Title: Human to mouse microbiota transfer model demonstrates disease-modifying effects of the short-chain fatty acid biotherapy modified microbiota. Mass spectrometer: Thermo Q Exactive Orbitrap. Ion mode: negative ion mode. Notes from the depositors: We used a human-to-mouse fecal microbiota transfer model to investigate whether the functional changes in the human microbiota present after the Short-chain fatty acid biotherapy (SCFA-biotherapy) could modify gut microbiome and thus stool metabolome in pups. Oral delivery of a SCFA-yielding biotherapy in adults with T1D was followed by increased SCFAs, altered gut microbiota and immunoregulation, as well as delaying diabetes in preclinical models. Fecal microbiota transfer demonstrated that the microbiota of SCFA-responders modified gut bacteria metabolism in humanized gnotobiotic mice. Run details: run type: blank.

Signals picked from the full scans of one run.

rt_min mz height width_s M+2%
10.23 134.049 1.2e6 34 -
10.23 128.035 3.8e5 144 -
10.35 91.040 2.6e5 6 -
10.42 91.040 3.2e5 13 -
10.48 221.087 2.2e5 16 -
10.51 177.098 1.6e5 16 -
10.53 137.104 5.1e6 16 -
10.95 100.988 1.7e5 20 -
11.15 116.928 4.2e5 4 -
11.28 116.928 8.4e5 5 -
11.28 100.988 1.8e5 10 -
11.33 154.057 3.2e5 16 -
11.39 101.981 3.5e5 24 -
11.45 146.966 3.3e6 16 -
11.47 145.970 2.4e5 18 -
11.51 116.928 1.4e6 5 -
11.51 172.958 3.4e5 4 -
11.59 216.113 2.0e6 18 -
11.59 238.095 5.5e5 19 -
11.62 215.109 2.1e5 18 -
11.73 100.988 1.7e5 7 -
12.07 90.971 6.9e5 150 -
12.09 707.764 1.5e5 45 -
12.11 526.832 1.7e5 57 -
12.15 431.867 1.6e5 62 -
12.20 100.995 1.7e5 9 -
12.21 347.885 1.5e6 191 -
12.23 579.811 2.9e5 120 -
12.26 791.739 2.0e5 81 -
12.28 802.737 1.6e5 107 -
12.31 101.989 2.9e5 142 -
12.32 665.777 3.1e5 120 -
12.35 90.971 7.6e5 17 -
12.37 122.085 1.6e6 19 -
12.43 348.387 1.7e5 45 -
12.46 100.978 1.8e5 22 -
12.49 124.001 3.1e5 87 -
12.51 162.960 6.2e6 97 -
12.51 136.863 1.7e5 499 -
12.52 484.849 4.8e5 231 -
12.52 167.961 1.9e5 77 -
12.52 146.979 1.6e5 117 -
12.54 718.759 4.5e5 149 -
12.54 844.723 2.2e5 61 -
12.56 100.988 3.3e5 43 -
12.57 228.956 3.8e5 103 -
12.57 185.971 3.2e5 94 -
12.59 166.957 6.5e6 108 -
12.60 367.881 1.2e6 187 -
12.62 294.903 3.7e6 111 -
12.62 90.971 7.7e5 14 -
12.62 145.983 5.3e5 97 -
12.63 102.990 2.2e5 132 -
12.65 189.942 2.8e5 91 -
12.65 190.943 1.6e5 82 -
12.66 546.822 4.1e5 225 -
12.66 738.757 2.3e5 105 -
12.68 120.070 9.8e5 15 -
12.70 440.860 1.1e6 226 -
12.71 506.831 9.6e5 227 -
12.71 401.870 2.7e5 116 -
12.71 526.833 1.7e5 65 -
12.73 312.914 1.6e6 100 -
12.73 145.978 2.4e5 113 -
12.73 1014.668 2.3e5 115 -
12.76 100.985 2.1e7 157 -
12.76 228.931 7.6e6 100 -
12.76 612.795 1.1e6 190 -
12.76 824.723 8.7e5 185 -
12.76 250.939 2.8e5 93 -
12.76 654.784 2.1e5 127 -
12.77 140.978 3.8e6 126 -
12.77 930.688 4.7e5 128 -
12.77 601.800 1.9e5 84 -
12.79 134.865 4.1e5 586 -
12.80 334.896 3.7e6 120 -
12.80 229.935 2.3e5 80 -
12.80 440.886 2.3e5 81 -
12.80 401.369 1.6e5 105 -
12.80 207.953 1.6e5 87 -
12.82 144.975 9.5e6 160 -
12.82 400.867 4.1e6 191 -
12.82 96.988 3.9e5 112 -
12.82 908.703 2.0e5 116 -
12.82 246.942 1.7e5 80 -
12.82 1036.649 1.7e5 101 -
12.82 897.702 1.6e5 55 -
12.84 90.971 8.5e5 8 -
12.84 246.930 4.0e5 199 -
12.84 771.741 2.2e5 47 -
12.84 100.978 1.6e5 25 -
12.85 378.887 3.3e5 123 -
12.85 590.810 1.8e5 148 -
12.85 246.897 1.8e5 77 -
12.87 122.967 9.2e6 113 -
12.88 188.939 1.0e7 103 -
12.88 184.968 9.0e6 126 -
12.88 206.950 4.9e6 108 -
12.88 272.921 1.0e6 98 -
12.88 356.904 3.4e5 79 -
12.88 186.972 1.8e5 81 -
12.90 268.924 8.3e5 92 -
12.90 100.988 3.4e5 12 -
12.90 180.926 2.8e5 110 -
12.91 262.907 3.8e5 219 -
12.91 314.900 1.9e5 107 -
12.91 335.899 1.8e5 86 -
12.93 295.906 1.8e5 76 -
12.93 101.981 1.5e5 87 -
12.98 180.958 5.4e5 187 -
12.99 576.802 1.6e5 74 -
12.99 453.849 1.6e5 44 -
13.01 559.813 2.8e5 119 -
13.02 212.075 2.9e5 20 -
13.02 685.775 2.7e5 120 -
13.04 190.093 9.0e5 19 -
13.04 140.966 6.4e5 233 -
13.05 100.978 1.6e5 24 -
13.07 632.793 2.2e5 109 -
13.07 100.996 1.9e5 11 -
13.09 100.973 2.7e5 4 -
13.13 222.915 8.5e5 212 -
13.16 100.988 2.6e5 12 -
13.18 98.967 2.6e5 140 -
13.21 170.052 3.9e5 19 -
13.24 115.004 1.7e5 20 -
13.26 100.996 1.8e5 6 -
13.26 158.976 1.5e5 179 -
13.29 696.772 1.8e5 8 -
13.35 156.943 1.4e6 254 -
13.35 132.868 4.2e5 569 -
13.38 442.852 1.9e5 60 -
13.41 100.988 2.7e5 17 -
13.46 409.866 3.1e5 79 -
13.46 389.873 3.0e5 219 -
13.46 356.884 2.9e5 76 -
13.46 609.787 2.0e5 14 -
13.51 495.835 2.3e5 70 -
13.51 503.823 2.1e5 56 -
13.51 100.997 1.7e5 10 -
13.52 556.805 1.8e5 46 -
13.52 462.845 1.7e5 67 -
13.54 523.819 1.6e5 68 -
13.57 96.988 2.0e5 27 -
13.57 548.817 1.6e5 87 -
13.66 417.855 3.2e5 90 -
13.66 100.974 1.5e5 6 -
13.66 470.836 1.5e5 48 -
13.76 450.841 2.8e5 77 -
13.82 397.859 3.8e5 80 -
13.84 311.891 3.2e5 82 -
13.88 303.902 2.8e5 84 -
13.92 336.888 3.2e5 93 -
13.92 238.913 1.5e5 91 -
13.93 364.873 4.1e5 95 -
13.96 492.828 1.6e5 56 -
13.98 418.866 1.8e5 84 -
13.99 344.877 4.8e5 110 -
13.99 606.779 1.5e5 55 -
14.06 434.842 2.6e5 93 20
14.06 250.920 2.5e5 74 -
14.06 386.862 1.5e5 48 -
14.09 500.815 3.1e5 81 -
14.15 291.895 4.4e5 94 -
14.15 333.880 1.8e5 69 -
14.17 96.970 6.5e5 438 -
14.17 328.878 4.6e5 218 -
14.17 361.864 1.5e5 69 -
14.18 98.967 2.6e5 110 -
14.18 406.858 1.5e5 50 -
14.20 353.876 1.7e5 57 -
14.25 341.868 1.8e5 82 -
14.26 394.850 4.6e5 121 -
14.28 352.893 1.6e5 165 -
14.34 300.894 1.8e5 69 -
14.50 308.882 1.6e5 85 -
14.52 123.061 1.4e6 19 -
14.58 145.050 1.6e5 104 -
14.60 247.911 1.6e5 73 -
14.63 150.023 6.5e5 36 -
14.63 301.053 4.0e5 35 -
14.63 163.073 3.7e5 20 -
14.65 288.885 2.2e5 84 -
14.71 92.047 3.7e5 7 -
14.71 255.900 1.6e5 75 -
14.81 92.047 5.2e5 9 -
14.87 174.041 2.0e5 19 -
14.88 152.060 1.7e6 15 -
15.04 165.019 2.3e5 139 -
15.06 152.073 1.4e6 15 -
15.09 172.958 3.8e5 109 -
15.11 350.869 2.0e5 100 -
15.19 416.841 1.5e5 129 -
15.23 159.022 2.4e5 16 -
15.25 137.041 2.6e6 15 -
15.43 137.053 1.5e6 14 -
15.43 410.823 2.6e5 48 -
15.44 244.905 3.1e5 69 -
15.44 310.877 2.5e5 67 -
15.51 366.844 1.5e5 48 -
